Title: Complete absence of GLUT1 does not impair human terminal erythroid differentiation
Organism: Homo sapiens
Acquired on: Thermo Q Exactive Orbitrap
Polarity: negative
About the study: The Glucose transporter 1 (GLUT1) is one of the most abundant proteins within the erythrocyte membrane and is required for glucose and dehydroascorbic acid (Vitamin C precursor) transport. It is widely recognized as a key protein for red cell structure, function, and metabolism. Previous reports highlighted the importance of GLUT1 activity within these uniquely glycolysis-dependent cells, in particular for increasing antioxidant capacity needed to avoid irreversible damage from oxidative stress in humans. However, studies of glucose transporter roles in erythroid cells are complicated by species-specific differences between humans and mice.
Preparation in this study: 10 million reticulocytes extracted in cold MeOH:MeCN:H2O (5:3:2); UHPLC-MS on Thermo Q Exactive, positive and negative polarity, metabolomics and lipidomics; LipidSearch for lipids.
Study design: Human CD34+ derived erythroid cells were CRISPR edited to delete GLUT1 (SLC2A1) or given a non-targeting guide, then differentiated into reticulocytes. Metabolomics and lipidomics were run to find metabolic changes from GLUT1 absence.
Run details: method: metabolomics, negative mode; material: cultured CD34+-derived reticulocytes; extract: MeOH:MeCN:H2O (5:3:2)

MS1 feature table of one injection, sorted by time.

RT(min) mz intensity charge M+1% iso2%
1.60 286.9740 1.8e3 - - -
1.60 108.9360 1.5e3 - - -
1.61 117.0542 5.5e3 - - -
1.61 152.8854 3.7e3 - - -
1.61 238.0944 3.5e3 - - -
1.61 123.0074 3.1e3 - - -
1.61 228.9638 2.9e3 - - -
1.61 668.1415 2.3e3 - - -
1.61 261.0254 2.2e3 - - -
1.61 224.9380 2.0e3 - - -
1.61 212.8488 1.7e3 - - -
1.62 134.9591 1.7e3 - - -
1.62 234.9808 1.7e3 - - -
1.63 217.0023 1.5e4 - - -
1.63 176.9490 6.2e3 - - -
1.63 189.9742 4.3e3 - - -
1.63 180.9651 3.6e3 - - -
1.63 177.9671 2.9e3 - - -
1.63 196.9049 2.9e3 - - -
1.63 210.9209 2.8e3 - - -
1.63 211.0394 2.5e3 - - -
1.63 164.9330 2.3e3 - - -
1.63 508.1216 2.1e3 - - -
1.63 108.9004 2.0e3 - - -
1.63 191.1068 2.0e3 - - -
1.63 225.1854 1.5e3 - - -
1.64 202.9866 4.0e4 1 6 -
1.64 146.9600 3.6e4 - - -
1.64 96.9681 1.9e4 - - -
1.64 201.0247 1.9e4 1 17 20
1.64 159.0138 9.5e3 - - -
1.64 102.9872 8.0e3 - - -
1.64 314.0777 7.5e3 - - -
1.64 729.1781 3.1e3 - - -
1.64 210.9578 3.0e3 - - -
1.64 236.9918 2.9e3 - - -
1.64 155.0006 2.8e3 - - -
1.64 184.0475 2.7e3 - - -
1.64 96.0075 2.6e3 - - -
1.64 284.2674 2.5e3 - - -
1.64 220.9131 2.4e3 - - -
1.64 145.0494 2.4e3 - - -
1.64 300.9528 2.3e3 - - -
1.64 213.0551 2.0e3 - - -
1.64 250.8975 2.0e3 - - -
1.64 266.9411 2.0e3 - - -
1.64 216.8532 2.0e3 - - -
1.64 154.9271 2.0e3 - - -
1.64 235.9732 2.0e3 - - -
1.64 296.9513 1.9e3 - - -
1.64 160.9814 1.9e3 - - -
1.64 200.1729 1.8e3 - - -
1.64 246.8977 1.8e3 - - -
1.64 230.0454 1.7e3 - - -
1.64 172.1414 1.7e3 - - -
1.64 224.9734 1.6e3 - - -
1.64 187.1331 1.5e3 - - -
1.64 145.0970 1.4e3 - - -
1.64 94.0283 2.9e3 - - -
1.64 173.9969 2.7e3 - - -
1.64 198.9703 2.4e3 - - -
1.64 148.9378 2.3e3 - - -
1.64 302.9110 2.3e3 - - -
1.64 125.0342 2.3e3 - - -
1.64 640.1286 2.0e3 - - -
1.64 85.0028 1.9e3 - - -
1.64 196.8682 1.8e3 - - -
1.64 290.9637 1.6e3 - - -
1.64 672.1005 1.4e3 - - -
1.64 180.9389 1.4e3 - - -
1.65 220.9648 2.9e3 - - -
1.65 141.0180 2.4e3 - - -
1.65 286.9372 2.3e3 - - -
1.65 248.9602 2.2e3 - - -
1.65 162.9387 1.9e3 - - -
1.65 242.9109 1.7e3 - - -
1.65 186.0632 1.7e3 - - -
1.65 174.0008 1.6e3 - - -
1.65 260.9161 1.5e3 - - -
1.66 144.9980 2.4e4 - - -
1.66 234.9754 1.2e4 - - -
1.66 68.9941 5.4e3 - - -
1.66 746.1383 3.8e3 - - -
1.66 462.1165 3.5e3 - - -
1.66 192.9640 2.5e3 - - -
1.66 171.0264 2.4e3 - - -
1.66 120.9225 1.7e3 - - -
1.67 90.9320 1.4e4 - - -
1.67 381.1066 8.9e3 - - -
1.67 106.9269 5.7e3 - - -
1.67 116.9194 5.3e3 - - -
1.67 261.0877 4.9e3 - - -
1.67 132.8664 3.4e3 - - -
1.67 168.9983 2.9e3 - - -
1.67 91.0286 2.4e3 - - -
1.68 167.0702 3.5e4 - - -
1.68 217.1075 1.6e4 - - -
1.68 137.0231 1.6e4 - - -
1.68 210.0766 1.4e4 - - -
1.68 165.0182 1.2e4 - - -
